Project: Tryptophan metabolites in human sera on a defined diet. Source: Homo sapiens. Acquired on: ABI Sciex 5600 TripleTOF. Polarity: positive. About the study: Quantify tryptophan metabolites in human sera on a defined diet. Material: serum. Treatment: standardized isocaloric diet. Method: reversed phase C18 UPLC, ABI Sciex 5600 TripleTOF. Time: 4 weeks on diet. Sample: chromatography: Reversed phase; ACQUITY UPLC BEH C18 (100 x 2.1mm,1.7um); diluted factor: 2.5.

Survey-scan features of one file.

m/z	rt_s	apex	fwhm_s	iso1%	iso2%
126.972	991	1.5e2	198	-	-
379.359	991	1.4e2	74	-	-
409.810	991	1.1e2	21	-	-
397.803	991	1.0e2	34	-	-
193.141	991	9.6e1	18	-	-
124.098	996	6.0e2	216	-	-
228.221	996	3.6e2	32	-	-
496.393	996	2.1e2	23	-	-
211.191	996	9.6e1	28	-	-
344.830	996	8.0e1	48	-	-
103.964	996	7.6e1	46	-	-
51.013	996	7.5e1	126	-	-
381.789	996	7.3e1	18	-	-
57.056	996	5.8e1	46	-	-
61.011	996	5.2e1	53	-	-
370.357	998	6.9e2	32	56	-
491.430	998	6.9e2	16	30	-
467.430	998	6.3e2	11	41	-
355.325	998	5.6e2	18	-	-
449.416	998	5.1e2	18	-	-
485.443	998	4.5e2	14	-	-
261.250	998	3.7e2	14	-	-
321.316	998	3.2e2	23	-	-
321.352	998	2.0e2	21	-	-
337.308	998	1.9e2	21	-	-
283.207	998	1.9e2	18	-	-
243.237	998	1.7e2	16	-	-
322.319	998	1.5e2	25	-	-
383.338	998	1.5e2	25	-	-
405.421	998	1.4e2	44	-	-
239.176	998	1.4e2	18	-	-
339.202	998	1.3e2	30	-	-
483.466	998	1.3e2	30	-	-
396.377	998	1.3e2	32	-	-
295.184	998	1.2e2	18	-	-
282.308	998	1.1e2	25	-	-
394.399	998	1.0e2	16	-	-
123.127	998	8.6e1	34	-	-
416.413	998	6.9e1	18	-	-
253.208	998	5.7e1	18	-	-
375.334	1001	6.6e2	21	31	-
257.203	1001	5.0e2	14	-	-
433.346	1001	2.2e2	16	-	-
227.225	1001	2.2e2	14	-	-
490.422	1001	2.1e2	11	-	-
327.237	1001	2.1e2	18	-	-
54.035	1001	1.4e2	34	-	-
433.420	1001	1.4e2	39	-	-
338.316	1001	1.2e2	23	-	-
239.114	1001	1.2e2	51	-	-
356.286	1001	1.2e2	9	-	-
301.275	1001	1.0e2	14	-	-
195.143	1001	9.5e1	28	-	-
389.350	1001	9.5e1	14	-	-
220.204	1001	7.7e1	53	-	-
331.248	1001	6.5e1	16	-	-
67.045	1001	5.9e1	25	-	-
81.076	1001	5.8e1	28	-	-
236.263	1003	5.8e2	14	-	-
336.365	1003	5.6e2	14	30	-
366.280	1003	4.1e2	16	-	-
264.298	1003	4.0e2	18	-	-
472.508	1003	3.0e2	9	-	-
262.282	1003	3.0e2	9	-	-
333.318	1003	2.5e2	9	-	-
237.266	1003	2.4e2	9	-	-
311.293	1003	2.4e2	18	-	-
383.371	1003	2.1e2	9	-	-
367.279	1003	1.9e2	23	-	-
369.816	1003	1.8e2	16	-	-
395.325	1003	1.6e2	18	-	-
364.777	1003	1.6e2	9	61	-
315.210	1003	1.6e2	39	-	-
371.310	1003	1.5e2	62	-	-
345.320	1003	1.4e2	16	-	-
279.125	1003	1.4e2	85	-	-
327.119	1003	1.3e2	11	-	-
255.261	1003	6.6e1	9	-	-
371.360	1005	5.2e2	32	-	-
421.405	1005	2.9e2	23	-	-
400.363	1005	2.6e2	9	-	-
367.376	1005	1.9e2	18	-	-
386.797	1005	1.7e2	25	-	-
199.115	1005	1.1e2	90	-	-
341.199	1005	7.2e1	9	-	-
175.165	1005	6.5e1	21	-	-
442.355	1007	1.8e2	28	-	-
477.419	1007	1.1e2	16	-	-
445.422	1007	9.2e1	21	-	-
92.044	1010	9.9e1	71	-	-
380.322	1012	4.5e2	9	-	-
394.349	1012	3.3e2	28	-	-
385.359	1012	2.5e2	21	-	-
430.373	1012	1.4e2	18	-	-
340.254	1012	1.4e2	14	-	-
327.114	1012	1.1e2	18	-	-
393.251	1012	9.2e1	25	-	-
446.174	1012	6.6e1	21	-	-
419.365	1014	6.5e2	28	25	-
459.363	1014	3.1e2	9	-	-
356.838	1017	6.2e2	48	-	-
207.195	1017	4.5e2	9	-	-
229.241	1017	3.6e2	9	-	-
221.176	1017	2.8e2	11	-	-
189.183	1017	2.4e2	14	-	-
395.413	1017	2.2e2	69	-	-
225.209	1017	1.8e2	28	-	-
377.386	1017	1.4e2	16	-	-
340.396	1017	1.1e2	18	-	-
372.359	1017	1.1e2	18	-	-
350.292	1017	8.1e1	21	-	-
345.316	1017	7.3e1	16	-	-
439.398	1017	7.2e1	18	-	-
185.134	1017	6.7e1	25	-	-
262.181	1019	3.6e2	25	-	-
473.405	1019	2.8e2	32	-	-
481.312	1019	2.3e2	11	-	-
351.340	1019	2.2e2	64	-	-
475.436	1019	1.9e2	25	-	-
477.375	1019	1.3e2	14	-	-
341.345	1019	1.2e2	25	-	-
462.387	1019	1.1e2	18	-	-
457.400	1019	8.9e1	18	-	-
431.313	1019	8.7e1	18	-	-
389.309	1019	7.2e1	51	-	-
313.182	1021	1.6e2	14	-	-
332.153	1021	1.5e2	18	-	-
405.340	1021	1.2e2	18	-	-
410.308	1021	1.1e2	18	-	-
323.185	1021	9.7e1	30	-	-
419.801	1021	9.2e1	23	-	-
383.414	1021	9.0e1	25	-	-
187.079	1021	8.5e1	34	-	-
378.821	1021	7.8e1	37	-	-
74.065	1021	7.1e1	228	-	-
361.208	1021	6.0e1	16	-	-
360.343	1021	5.1e1	11	-	-
412.005	1024	2.3e2	30	-	-
394.343	1024	1.9e2	9	-	-
383.342	1024	1.8e2	18	-	-
415.827	1024	9.7e1	25	-	-
113.142	1026	7.4e2	25	-	-
352.258	1026	7.0e2	7	-	-
429.373	1026	4.5e2	11	-	-
429.292	1026	3.8e2	32	39	-
365.345	1026	1.4e2	44	-	-
334.152	1026	6.5e1	12	-	-
371.205	1026	6.0e1	11	-	-
197.174	1026	5.4e1	18	-	-
88.119	1026	4.3e1	18	-	-
167.050	1028	4.8e2	30	-	-
309.314	1028	4.2e2	16	30	-
351.291	1028	4.1e2	9	-	-
354.256	1028	4.0e2	14	-	-
373.319	1028	2.6e2	25	-	-
291.301	1028	2.6e2	18	-	-
385.352	1028	1.8e2	16	-	-
358.177	1028	1.6e2	21	-	-
477.410	1028	9.8e1	16	-	-
466.412	1028	9.7e1	14	-	-
397.378	1030	1.1e2	14	-	-
450.419	1030	9.8e1	21	-	-
121.038	1030	8.3e1	18	-	-
194.138	1030	6.2e1	53	-	-
447.400	1033	3.7e2	11	-	-
451.429	1033	2.2e2	28	-	-
445.421	1033	1.9e2	21	-	-
344.305	1033	1.5e2	34	-	-
220.203	1033	9.6e1	51	-	-
355.151	1033	9.3e1	16	-	-
375.335	1035	7.5e2	9	-	-
313.309	1035	1.2e2	16	-	-
178.178	1035	6.6e1	32	-	-
447.436	1037	7.4e2	28	34	-
337.206	1037	7.4e2	9	-	-
441.350	1037	5.7e2	14	-	-
493.451	1037	4.5e2	9	-	-
342.319	1037	4.4e2	11	32	-
339.205	1037	4.3e2	11	-	-
300.179	1037	4.0e2	11	-	-
311.331	1037	3.8e2	11	27	-
299.175	1037	3.7e2	7	-	-
407.799	1037	3.4e2	9	45	-
349.226	1037	3.4e2	46	-	-
319.233	1037	3.3e2	11	-	-
357.190	1037	3.1e2	28	-	-
405.380	1037	3.0e2	67	-	-
303.255	1037	2.9e2	16	-	-
469.419	1037	2.4e2	14	-	-
352.298	1037	2.4e2	11	-	-
241.280	1037	2.4e2	11	-	-
384.369	1037	2.4e2	55	-	-
391.823	1037	2.3e2	23	-	-
435.398	1037	2.2e2	16	-	-
424.320	1037	2.2e2	14	-	-
226.205	1037	2.1e2	16	-	-
377.351	1037	2.0e2	18	-	-
406.799	1037	1.9e2	30	-	-
371.271	1037	1.9e2	7	-	-
408.800	1037	1.9e2	14	-	-
273.199	1037	1.9e2	53	-	-
270.312	1037	1.7e2	16	-	-
293.173	1037	1.7e2	7	-	-
403.831	1037	1.6e2	14	-	-
277.248	1037	1.6e2	18	-	-
452.436	1037	1.5e2	11	-	-
309.239	1037	1.3e2	21	-	-
387.308	1037	1.3e2	18	-	-
115.974	1037	1.2e2	51	-	-
199.190	1037	1.1e2	41	-	-
242.311	1037	1.1e2	21	-	-
257.204	1037	7.7e1	25	-	-
359.340	1040	1.9e2	30	-	-
461.376	1042	5.8e2	12	-	-
439.395	1042	2.3e2	23	-	-
469.372	1042	1.7e2	12	-	-
366.275	1044	2.9e2	12	-	-
293.315	1044	1.5e2	28	-	-
298.343	1044	8.8e1	18	-	-
121.112	1047	6.6e1	46	-	-
97.108	1047	5.0e1	23	-	-
160.633	1049	6.3e2	12	33	-
198.206	1049	4.7e2	7	-	-
173.097	1049	2.9e2	14	-	-
128.119	1049	2.8e2	12	-	-
184.186	1049	2.2e2	7	-	-
137.144	1049	1.3e2	21	-	-
149.146	1049	1.2e2	21	-	-
270.308	1051	4.7e2	11	-	-
163.163	1051	1.8e2	23	-	-
177.181	1051	1.3e2	14	-	-
135.129	1051	1.1e2	30	-	-
255.259	1053	7.5e2	14	-	-
489.413	1053	5.0e2	11	30	-
237.246	1053	4.5e2	11	-	-
359.336	1053	1.7e2	11	-	-
309.238	1053	1.2e2	14	-	-
171.165	1053	7.6e1	14	-	-
467.430	1056	3.4e2	18	-	-
410.815	1056	1.8e2	28	-	-
487.358	1056	8.1e1	16	-	-
423.824	1056	6.9e1	25	-	-
447.437	1058	4.1e2	23	31	-
475.397	1058	3.3e2	7	-	-
495.388	1058	3.0e2	11	-	-
435.399	1058	2.8e2	9	-	-
436.395	1058	1.6e2	30	-	-
403.406	1058	1.4e2	14	-	-
417.382	1058	1.2e2	21	-	-
483.428	1058	1.0e2	11	-	-
280.192	1058	9.2e1	18	-	-
381.393	1058	8.7e1	14	-	-
397.379	1058	8.0e1	9	-	-
433.385	1060	3.7e2	7	-	-
370.355	1060	2.5e2	34	-	-
383.340	1060	1.3e2	14	-	-
451.357	1060	1.0e2	11	-	-
179.161	1060	6.6e1	16	-	-
383.412	1060	6.3e1	14	-	-
179.124	1060	5.3e1	14	-	-
178.177	1060	5.2e1	34	-	-
251.153	1060	5.1e1	14	-	-
313.309	1063	4.3e2	14	-	-
429.372	1063	2.9e2	16	-	-
461.382	1063	2.6e2	16	34	-
467.426	1063	2.1e2	18	-	-
443.386	1063	2.0e2	16	-	-
416.326	1063	1.8e2	16	-	-
403.369	1063	1.4e2	11	-	-
341.346	1063	8.5e1	30	-	-
175.165	1063	7.6e1	14	-	-
331.322	1065	1.9e2	12	-	-
391.827	1065	1.4e2	25	-	-
406.299	1065	1.2e2	46	-	-
394.310	1065	9.1e1	18	-	-
92.044	1065	6.9e1	16	-	-
306.196	1065	5.2e1	34	-	-
350.294	1067	1.4e2	16	-	-
395.373	1067	1.4e2	21	-	-
275.195	1067	1.4e2	21	-	-
142.136	1067	6.7e1	14	-	-
261.178	1070	2.4e2	11	-	-
441.412	1070	1.5e2	23	-	-
226.241	1070	1.5e2	14	-	-
212.224	1070	1.4e2	12	-	-
198.206	1070	1.3e2	12	-	-
371.270	1070	1.1e2	16	-	-
326.414	1070	9.0e1	18	-	-
285.195	1070	8.7e1	18	-	-
123.127	1070	8.7e1	14	-	-
226.206	1070	8.6e1	23	-	-
240.259	1070	8.3e1	16	-	-
477.374	1070	8.1e1	25	-	-
184.188	1070	8.0e1	14	-	-
372.360	1070	7.9e1	34	-	-
151.161	1070	6.6e1	16	-	-
165.180	1070	5.3e1	11	-	-
379.359	1072	1.4e2	14	-	-
376.361	1072	7.6e1	18	-	-
496.404	1074	1.5e2	28	-	-
251.227	1074	1.1e2	18	-	-
475.438	1074	1.1e2	16	-	-
160.632	1076	2.9e2	11	-	-
380.302	1076	9.1e1	18	-	-
149.146	1076	7.2e1	30	-	-
92.717	1076	6.2e1	23	-	-
191.198	1076	4.3e1	16	-	-
181.142	1076	4.1e1	16	-	-
413.373	1079	2.7e2	30	-	-
469.442	1079	2.4e2	14	-	-
473.421	1079	2.2e2	11	-	-
496.481	1079	1.9e2	28	-	-
338.211	1079	1.6e2	28	-	-
327.237	1079	9.9e1	16	-	-
303.254	1079	9.5e1	25	-	-
495.465	1079	8.3e1	14	-	-
280.195	1079	6.6e1	21	-	-
177.182	1079	5.9e1	21	-	-
457.406	1081	4.3e2	25	-	-
221.176	1081	2.4e2	14	-	-
235.194	1081	2.2e2	21	-	-
256.257	1081	4.7e1	23	-	-
453.413	1083	2.1e2	28	-	-
403.368	1083	6.2e1	14	-	-
420.370	1083	5.0e1	16	-	-
414.381	1086	9.1e1	14	-	-
185.134	1086	7.4e1	44	-	-
394.346	1086	7.1e1	21	-	-
177.145	1088	5.3e2	11	-	-
344.831	1088	4.6e2	25	-	-
305.192	1088	2.8e2	21	-	-
349.225	1088	2.5e2	16	-	-
492.433	1088	2.3e2	16	-	-
353.341	1088	2.3e2	44	38	-
443.384	1088	2.3e2	16	-	-
338.383	1088	1.8e2	64	-	-
249.210	1088	1.6e2	21	-	-
427.298	1088	1.5e2	30	-	-
380.799	1088	1.4e2	21	-	-
283.205	1088	1.4e2	28	-	-
329.308	1088	1.2e2	41	-	-
497.481	1088	1.1e2	18	-	-
490.411	1088	1.1e2	9	-	-
381.296	1088	1.1e2	41	-	-
468.431	1088	1.0e2	7	-	-
301.180	1088	9.7e1	28	-	-
220.137	1088	9.2e1	14	-	-
445.414	1088	9.2e1	14	-	-
295.260	1088	8.0e1	16	-	-
253.244	1088	5.9e1	16	-	-
325.311	1088	5.6e1	16	-	-
297.277	1088	4.3e1	18	-	-
67.033	1090	5.5e2	83	-	-
400.811	1090	1.7e2	25	-	-
352.836	1090	9.2e1	21	-	-
372.314	1090	9.0e1	30	-	-
409.299	1090	7.7e1	23	-	-
402.312	1090	6.1e1	28	-	-
373.318	1090	5.5e1	18	-	-
473.410	1093	2.5e2	34	-	-
487.415	1093	1.6e2	18	-	-
308.330	1095	2.2e2	9	-	-
309.239	1095	7.1e1	11	-	-
315.797	1095	6.3e1	18	-	-
234.117	1095	4.8e1	23	-	-
115.973	1095	4.3e1	14	-	-
264.298	1097	7.0e2	14	29	-
342.243	1097	2.4e2	21	-	-
371.355	1097	1.9e2	53	-	-
447.393	1097	1.6e2	32	-	-
239.263	1097	1.2e2	37	-	-
415.373	1097	1.1e2	9	-	-
340.207	1097	9.0e1	39	-	-
253.208	1097	6.8e1	41	-	-
335.202	1097	5.6e1	18	-	-
380.297	1099	1.5e2	32	-	-
400.315	1099	1.0e2	41	-	-
52.009	1099	3.9e1	37	-	-
115.103	1099	3.6e1	23	-	-
337.208	1102	7.5e2	16	-	-
371.310	1102	6.4e2	23	70	-
319.232	1102	6.1e2	11	-	-
279.191	1102	5.7e2	9	-	-
271.313	1102	5.3e2	7	-	-
320.304	1102	4.7e2	11	-	-
385.391	1102	4.7e2	9	-	-
415.321	1102	4.6e2	11	-	-
335.165	1102	4.5e2	14	-	-
412.321	1102	3.4e2	14	-	-
352.334	1102	2.9e2	23	-	-
408.799	1102	2.6e2	23	-	-
407.296	1102	2.6e2	11	-	-
487.387	1102	2.5e2	14	-	-
300.178	1102	2.3e2	12	-	-
342.742	1102	2.2e2	14	-	-
125.144	1102	2.1e2	18	-	-
299.294	1102	2.0e2	14	-	-
409.306	1102	1.9e2	21	-	-
351.293	1102	1.9e2	16	-	-
396.376	1102	1.9e2	12	38	-
